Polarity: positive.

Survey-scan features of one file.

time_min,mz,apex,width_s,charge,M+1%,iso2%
5.82,260.641,4.7e3,2,-,-,-
5.82,440.274,4.4e3,4,-,-,-
5.83,482.323,2.2e4,3,1,20,-
5.83,258.278,8.2e3,3,-,-,-
5.83,370.351,5.7e3,3,-,-,-
5.83,260.638,4.1e3,4,2,54,-
5.83,361.272,3.9e3,8,-,-,-
5.84,277.236,1.9e4,3,1,16,-
5.84,151.096,5.8e3,1,-,-,-
5.84,315.193,4.7e3,3,-,-,-
5.84,322.295,1.1e4,3,1,19,-
5.85,325.199,3.5e3,3,-,-,-
5.86,321.261,1.7e4,3,-,-,-
5.86,511.155,1.2e4,3,1,25,-
5.86,256.299,8.0e3,3,1,22,-
5.86,527.131,6.6e3,3,1,24,-
5.86,366.320,3.4e3,3,1,27,-
5.86,282.903,3.1e3,3,-,-,-
5.86,255.942,9.1e3,2,-,-,-
5.86,125.085,3.3e3,2,-,-,-
5.87,302.305,1.9e4,3,1,17,-
5.87,275.644,6.5e3,8,-,-,-
5.87,267.648,3.0e3,3,-,-,-
5.88,478.292,8.8e3,3,1,23,-
5.88,355.207,6.7e3,3,1,16,-
5.88,284.295,4.7e3,3,-,-,-
5.88,337.271,4.3e3,3,-,-,-
5.88,126.994,3.4e3,3,-,-,-
5.89,415.352,1.5e4,3,1,20,-
5.89,200.201,2.8e3,4,-,-,-
5.90,321.622,3.8e3,3,2,46,-
5.90,271.656,3.4e3,3,-,-,-
5.90,568.342,3.4e3,3,-,-,-
5.91,542.321,1.5e4,3,1,26,-
5.91,280.150,8.5e3,2,-,-,-
5.91,240.102,3.3e3,4,-,-,-
5.91,568.336,3.2e3,3,-,-,-
5.91,319.194,3.0e3,3,-,-,-
5.91,604.290,5.8e3,3,1,34,-
5.91,167.549,3.2e3,28,-,-,-
5.92,544.337,2.0e4,3,1,27,5
5.92,291.646,6.1e3,3,-,-,-
5.92,165.049,3.9e3,3,-,-,-
5.93,291.196,7.4e3,3,-,-,-
5.93,282.903,3.2e3,4,-,-,-
5.93,440.275,1.1e4,3,1,22,-
5.93,126.989,3.8e3,9,-,-,-
5.93,125.083,3.0e3,3,-,-,-
5.94,442.352,1.2e4,4,1,27,-
5.94,790.555,3.4e3,34,-,-,-
5.95,269.643,6.5e3,3,-,-,-
5.95,229.142,2.8e3,2,-,-,-
5.96,504.304,1.9e4,3,1,24,-
5.96,261.140,9.4e3,3,-,-,-
5.96,566.277,9.0e3,3,1,30,-
5.96,482.550,4.9e3,2,-,-,-
5.96,583.266,2.8e3,3,1,31,-
5.96,217.107,2.7e3,7,-,-,-
5.96,302.619,5.1e3,3,-,-,-
5.97,526.292,9.3e3,3,1,30,-
5.97,452.275,5.2e3,3,1,23,-
5.97,229.139,3.0e3,13,-,-,-
5.98,303.646,1.1e4,3,1,8,-
5.98,304.152,3.9e3,3,-,-,-
5.99,266.641,1.6e4,2,2,26,-
5.99,313.234,3.8e3,10,-,-,-
5.99,524.271,3.3e3,2,-,-,-
5.99,578.279,3.2e3,2,-,-,-
5.99,473.198,1.2e4,3,1,19,-
5.99,516.306,1.0e4,4,1,23,-
5.99,258.623,1.0e4,3,2,25,-
5.99,500.273,9.9e3,4,-,-,-
5.99,337.272,6.5e3,3,1,22,-
5.99,603.294,5.3e3,4,-,-,-
5.99,460.281,5.2e3,2,-,-,-
5.99,497.198,4.1e3,2,-,-,-
5.99,659.249,2.9e3,5,1,37,-
6.00,590.317,5.4e3,4,-,-,-
6.00,479.185,4.1e3,3,-,-,-
6.00,455.187,3.9e3,4,-,-,-
6.01,457.397,9.5e3,3,1,29,-
6.01,279.092,9.2e3,37,-,-,-
6.01,518.293,4.2e3,2,2,47,-
6.01,508.339,3.7e3,4,-,-,-
6.01,318.879,9.1e3,3,-,-,-
6.01,231.908,5.7e3,28,-,-,-
6.01,151.036,5.2e3,23,-,-,-
6.01,273.954,4.4e3,5,-,-,-
6.02,542.558,1.3e4,2,-,-,-
6.02,643.272,4.4e3,2,-,-,-
6.02,314.306,4.3e3,3,1,21,-
6.02,308.623,4.0e3,4,1,21,-
6.02,610.308,3.1e3,3,1,37,36
6.02,333.623,3.0e3,3,-,-,-
6.02,558.294,2.0e4,2,1,22,-
6.02,621.282,2.0e4,3,1,24,-
6.02,520.869,1.7e4,2,1,37,-
6.02,483.248,1.6e4,2,-,-,-
6.02,459.355,1.5e4,3,-,-,-
6.02,627.294,1.3e4,2,-,-,-
6.02,313.635,1.1e4,3,2,42,-
6.02,588.314,7.8e3,3,1,35,-
6.02,551.310,7.1e3,2,-,-,-
6.02,319.195,5.0e3,3,-,-,-
6.02,550.301,4.7e3,2,-,-,-
6.02,327.076,4.4e3,4,-,-,-
6.02,240.102,4.2e3,3,-,-,-
6.02,531.322,3.4e3,2,2,94,-
6.02,626.269,3.4e3,3,-,-,-
6.02,372.529,3.3e3,3,3,65,-
6.02,582.293,3.3e3,2,-,-,-
6.02,581.800,2.9e3,2,-,-,-
6.02,689.252,2.8e3,3,-,-,-
6.02,316.611,2.7e3,4,-,-,-
6.03,330.121,9.9e3,4,2,56,-
6.04,436.282,1.9e4,5,1,21,-
6.08,272.936,6.8e3,2,-,-,-
6.08,125.086,3.4e3,9,-,-,-
6.09,330.336,8.7e3,3,1,22,-
6.09,370.355,7.4e3,29,-,-,-
6.09,491.245,3.4e3,21,-,-,-
6.09,282.907,3.4e3,5,-,-,-
6.09,217.104,3.1e3,8,-,-,-
6.09,239.969,6.9e3,1,-,-,-
6.09,126.990,3.5e3,4,-,-,-
6.10,255.945,9.7e3,24,-,-,-
6.10,357.349,5.0e3,3,1,28,-
6.10,448.341,2.2e4,3,1,25,4
6.10,386.326,6.8e3,3,1,25,-
6.10,225.911,3.6e3,30,-,-,-
6.11,466.291,6.4e3,3,1,23,-
6.11,246.129,2.8e3,9,-,-,-
6.11,236.999,3.6e3,8,-,-,-
6.12,235.169,1.4e4,3,1,17,-
6.12,435.286,6.8e3,28,-,-,-
6.12,282.903,3.2e3,6,-,-,-
6.13,273.646,1.2e4,3,2,27,-
6.13,335.677,2.7e3,3,-,-,-
6.13,332.333,3.7e3,3,-,-,-
6.13,246.125,2.9e3,10,-,-,-
6.14,246.623,1.9e4,3,2,24,-
6.14,476.274,1.5e4,3,-,-,-
6.14,492.242,1.1e4,3,1,23,-
6.14,538.248,2.8e3,2,-,-,-
6.15,546.358,9.7e3,3,1,24,-
6.15,449.197,8.6e3,3,1,19,-
6.15,530.320,6.2e3,4,1,26,-
6.15,165.986,4.1e3,6,-,-,-
6.15,301.075,3.3e3,48,-,-,-
6.15,270.316,3.1e3,3,-,-,-
6.15,546.353,1.2e4,3,1,19,-
6.15,570.354,9.2e3,3,1,26,-
6.15,286.310,5.5e3,3,-,-,-
6.15,292.656,3.2e3,3,-,-,-
6.15,304.653,3.2e3,2,2,42,-
6.15,568.335,2.9e3,3,-,-,-
6.15,133.063,2.8e3,10,-,-,-
6.16,494.292,7.2e3,2,2,47,-
6.16,279.233,1.2e4,3,-,-,-
6.16,457.204,3.4e3,3,-,-,-
6.17,496.859,2.2e4,2,1,34,-
6.17,581.293,2.2e4,3,1,19,7
6.17,276.654,2.1e4,3,-,-,-
6.17,478.328,2.0e4,3,1,23,-
6.17,459.248,1.8e4,3,1,20,-
6.17,336.220,1.7e4,3,-,-,-
6.17,280.170,1.1e4,2,2,41,-
6.17,564.314,1.0e4,3,1,34,-
6.17,586.306,7.2e3,3,1,29,-
6.17,295.197,6.5e3,3,-,-,-
6.17,507.323,6.2e3,2,2,68,-
6.17,259.658,5.7e3,2,2,40,-
6.17,318.117,5.0e3,4,-,-,-
6.17,502.345,5.0e3,2,1,32,-
6.17,280.671,4.8e3,3,2,48,-
6.17,356.527,4.8e3,2,3,55,-
6.17,665.261,4.4e3,3,1,34,-
6.17,497.972,4.0e3,2,-,-,-
6.17,618.247,4.0e3,2,-,-,-
6.17,354.231,4.0e3,2,-,-,-
6.17,648.275,3.5e3,3,1,42,-
6.17,576.280,3.0e3,3,-,-,-
6.17,526.298,2.9e3,2,2,56,-
6.17,250.627,2.9e3,4,-,-,-
6.17,268.660,1.9e4,3,2,27,-
6.17,301.634,1.2e4,3,2,39,-
6.17,499.346,7.6e3,3,-,-,-
6.17,535.294,7.2e3,3,1,47,-
6.17,557.798,4.7e3,2,2,48,-
6.17,374.186,3.8e3,3,2,37,-
6.17,619.265,3.4e3,2,-,-,-
6.17,602.276,3.0e3,3,-,-,-
6.17,337.219,2.7e3,2,-,-,-
6.17,549.308,2.7e3,2,2,70,-
6.18,340.322,9.2e3,3,-,-,-
6.18,318.624,6.2e3,3,-,-,-
6.20,61.008,6.2e3,108,-,-,-
6.20,504.343,2.8e3,2,-,-,-
6.21,91.505,4.9e3,48,-,-,-
6.21,475.214,3.8e3,4,-,-,-
6.21,125.085,3.8e3,6,-,-,-
6.22,225.911,4.2e3,8,-,-,-
6.22,282.907,2.8e3,2,-,-,-
6.22,332.331,9.9e3,3,1,27,-
6.22,259.631,5.4e3,4,2,31,-
6.22,115.963,5.1e3,100,-,-,-
6.22,99.513,4.4e3,43,-,-,-
6.22,502.285,3.9e3,3,-,-,-
6.22,184.985,3.6e3,48,-,-,-
6.22,126.989,3.4e3,5,-,-,-
6.23,81.521,1.9e4,110,-,-,-
6.23,337.276,3.3e3,3,-,-,-
6.23,236.999,3.2e3,12,-,-,-
6.23,229.139,3.1e3,6,-,-,-
6.23,90.507,1.1e4,55,-,-,-
6.23,229.142,3.1e3,4,-,-,-
6.24,504.307,1.6e4,3,1,24,-
6.24,140.999,9.0e3,119,-,-,-
6.24,303.231,7.6e3,3,-,-,-
6.24,478.323,7.9e3,3,-,-,-
6.24,399.770,5.5e3,46,1,16,-
6.24,797.539,3.9e3,3,1,41,-
6.24,371.766,2.8e3,15,2,60,-
6.25,796.536,1.1e4,3,1,38,14
6.25,398.326,3.6e3,4,-,-,-
6.25,334.631,3.3e3,3,-,-,-
6.25,217.101,2.8e3,3,-,-,-
6.26,630.304,5.2e3,2,-,-,-
6.26,284.668,3.3e3,2,-,-,-
6.26,757.466,1.1e4,4,-,-,-
6.26,331.175,4.6e3,3,-,-,-
6.27,336.310,2.3e4,2,-,-,-
6.27,151.096,1.3e4,2,-,-,-
6.27,316.234,3.8e3,3,-,-,-
6.27,622.200,3.5e3,2,1,46,-
6.27,143.092,3.4e3,2,-,-,-
6.27,313.554,3.3e3,1,-,-,-
6.27,297.601,3.1e3,2,-,-,-
6.27,133.085,2.8e3,2,-,-,-
6.27,297.262,2.7e3,2,-,-,-
6.27,538.248,1.8e4,2,-,-,-
6.27,782.563,1.2e4,3,-,-,-
6.27,329.208,1.0e4,2,1,19,-
6.27,375.203,8.2e3,3,1,18,-
6.27,555.234,8.1e3,2,1,18,-
6.27,288.600,7.4e3,3,-,-,-
6.27,510.212,7.1e3,2,-,-,-
6.27,265.596,6.0e3,2,2,25,-
6.27,165.104,5.7e3,2,-,-,-
6.27,725.554,5.7e3,1,1,37,-
6.27,484.250,5.7e3,2,-,-,-
6.27,560.222,5.1e3,2,-,-,-
6.27,467.210,4.8e3,3,-,-,-
6.27,274.602,4.4e3,2,-,-,-
6.27,380.337,4.2e3,2,-,-,-
6.27,353.165,3.6e3,2,-,-,-
6.27,561.143,3.4e3,2,-,-,-
6.27,780.545,3.3e3,3,-,-,-
6.27,390.336,3.2e3,3,-,-,-
6.27,577.212,3.1e3,2,-,-,-
6.27,808.579,2.9e3,2,-,-,-
6.27,401.286,2.9e3,3,-,-,-
6.27,519.800,2.7e3,2,-,-,-
6.28,945.519,2.1e4,2,1,40,-
6.28,490.223,1.8e4,2,1,25,-
6.28,538.243,1.6e4,2,-,-,-
6.28,282.281,1.3e4,3,1,23,-
6.28,454.792,1.3e4,1,-,-,-
6.28,433.231,1.2e4,3,1,20,-
6.28,259.147,1.1e4,4,-,-,-
6.28,472.212,8.8e3,3,-,-,-
6.28,492.740,7.6e3,2,-,-,-
6.28,465.276,5.7e3,2,2,72,-
6.28,907.571,5.5e3,2,-,-,-
6.28,431.186,4.8e3,3,-,-,-
6.28,316.230,3.9e3,3,-,-,-
6.28,691.459,3.7e3,3,-,-,-
6.28,718.879,3.7e3,2,-,-,-
6.28,248.620,3.0e3,2,-,-,-
6.28,603.295,1.6e4,2,1,22,-
6.28,393.241,4.1e3,3,-,-,-
6.28,929.545,3.6e3,2,1,51,-
6.28,238.633,3.3e3,3,-,-,-
6.28,729.426,2.9e3,3,-,-,-
6.29,513.261,2.3e4,2,2,41,-
6.29,505.275,8.1e3,2,2,53,-
6.29,739.903,7.6e3,2,2,73,-
6.29,988.064,4.5e3,2,-,-,-
6.29,540.318,4.2e3,2,2,49,-
6.29,342.511,4.1e3,2,3,54,-
6.29,412.772,3.9e3,3,-,-,-
6.29,390.757,3.4e3,2,-,-,-
6.29,729.415,2.8e3,4,-,-,-
6.29,752.941,1.0e4,3,1,39,-
6.29,993.118,9.5e3,2,1,41,-
6.29,472.768,9.4e3,2,-,-,-
6.29,971.592,9.2e3,2,1,57,28
6.29,647.434,7.1e3,5,1,34,-
6.29,463.764,6.7e3,3,2,43,-
6.29,494.517,5.1e3,1,-,-,-
6.29,302.637,3.3e3,2,-,-,-
6.29,744.953,3.1e3,2,2,96,-
6.29,793.432,2.8e3,2,-,-,-
6.29,343.193,2.7e3,3,-,-,-
6.30,482.736,1.2e4,4,2,43,-
6.30,450.361,1.1e4,3,1,33,-
6.30,685.389,5.3e3,3,1,43,-
6.30,982.130,5.1e3,2,2,81,-
6.30,990.115,5.0e3,2,-,-,-
6.30,760.926,4.7e3,3,1,53,-
6.30,837.840,4.1e3,2,3,143,-
6.30,143.953,4.1e3,3,-,-,-
6.30,506.273,4.1e3,3,-,-,-
6.30,474.753,3.9e3,4,-,-,-
6.30,832.847,2.8e3,2,-,-,-
6.31,499.471,2.3e4,2,-,-,-
6.31,499.581,2.2e4,2,-,-,-
6.31,177.957,1.6e4,5,-,-,-
6.31,450.355,1.1e4,3,1,34,-
6.31,926.512,7.7e3,3,1,46,-
6.31,291.617,7.3e3,4,2,25,-
6.31,565.314,5.9e3,4,-,-,-
6.31,148.532,5.1e3,4,-,-,-
6.31,136.931,4.3e3,5,-,-,-
6.31,784.460,3.4e3,3,-,-,-
6.31,269.647,2.2e4,4,-,-,-
6.31,517.312,1.9e4,3,-,-,-
6.31,763.258,1.8e4,2,2,87,-
6.31,258.643,1.6e4,3,-,-,-
6.31,366.336,1.5e4,3,1,23,-
6.31,599.690,1.4e4,1,-,-,-
6.31,992.240,1.4e4,2,-,-,-
6.31,269.160,1.4e4,4,-,-,-
6.31,756.489,1.4e4,2,-,-,-
6.31,771.962,1.4e4,2,2,86,-
6.31,351.202,1.3e4,3,3,67,-
6.31,522.796,1.3e4,3,1,26,-
6.31,503.275,1.2e4,2,-,-,-
6.31,297.147,1.2e4,4,2,28,-
6.31,374.187,1.1e4,4,2,41,-
6.31,516.047,1.1e4,2,-,-,-
6.31,342.335,1.0e4,4,1,22,-
6.31,992.099,8.7e3,2,-,-,-
6.31,500.982,8.7e3,2,-,-,-
6.31,730.401,7.3e3,3,2,67,-
6.31,507.552,6.8e3,2,-,-,-
6.31,336.219,6.6e3,3,-,-,-
6.31,270.144,6.5e3,3,-,-,-
6.31,159.947,6.2e3,4,-,-,-
6.31,992.395,5.6e3,1,-,-,-
6.31,478.554,5.4e3,2,-,-,-
6.31,140.544,5.3e3,4,-,-,-
6.31,298.145,5.2e3,4,2,40,-
6.31,517.812,5.1e3,3,-,-,-
6.31,268.824,4.9e3,3,-,-,-
6.31,774.464,4.6e3,3,-,-,-
6.31,275.634,4.6e3,4,-,-,-
6.31,314.029,4.4e3,4,-,-,-
6.31,296.056,4.4e3,4,-,-,-
6.31,200.974,3.7e3,5,-,-,-
6.31,791.941,3.3e3,3,-,-,-
6.31,553.791,3.3e3,4,2,65,-
6.31,362.518,3.1e3,4,3,75,-
6.31,295.642,3.0e3,4,-,-,-
6.31,544.773,2.8e3,3,-,-,-
6.31,539.282,2.8e3,2,-,-,-
6.32,289.177,1.9e4,4,2,45,-
6.32,525.299,1.9e4,3,2,39,-
6.32,521.638,1.3e4,3,3,57,-
6.32,277.665,9.6e3,5,2,33,-
6.32,485.777,8.9e3,3,-,-,-
6.32,268.318,7.7e3,3,-,-,-
6.32,997.673,7.5e3,3,1,42,-
6.32,796.972,7.4e3,3,-,-,-
6.32,566.287,6.1e3,3,-,-,-
6.32,641.365,6.1e3,3,1,32,-
6.32,681.422,5.0e3,2,3,106,-
6.32,290.176,4.3e3,4,-,-,-
6.32,361.851,3.3e3,3,-,-,-
6.32,516.980,3.0e3,3,-,-,-
6.32,161.981,2.8e3,4,-,-,-
6.32,203.974,2.8e3,4,-,-,-
6.32,564.314,2.1e4,5,-,-,-
6.32,534.789,1.1e4,4,1,29,17
6.32,543.273,7.9e3,3,2,61,-
6.32,595.260,7.4e3,4,1,28,-
6.32,557.288,6.9e3,4,-,-,-
6.32,475.217,6.1e3,4,-,-,-
6.32,603.410,6.0e3,4,1,47,-
6.32,564.771,5.2e3,3,-,-,-
6.32,552.262,3.6e3,4,1,38,-
6.32,275.134,3.2e3,4,-,-,-
6.32,218.983,2.9e3,5,-,-,-
6.33,557.796,1.4e4,4,2,46,-
6.33,277.669,8.6e3,4,2,37,-
6.33,783.959,4.1e3,4,1,79,-
6.33,361.515,3.0e3,3,-,-,-
6.33,321.183,2.9e3,2,-,-,-
6.33,444.367,2.2e4,2,-,-,-
6.33,518.732,2.0e4,4,-,-,-
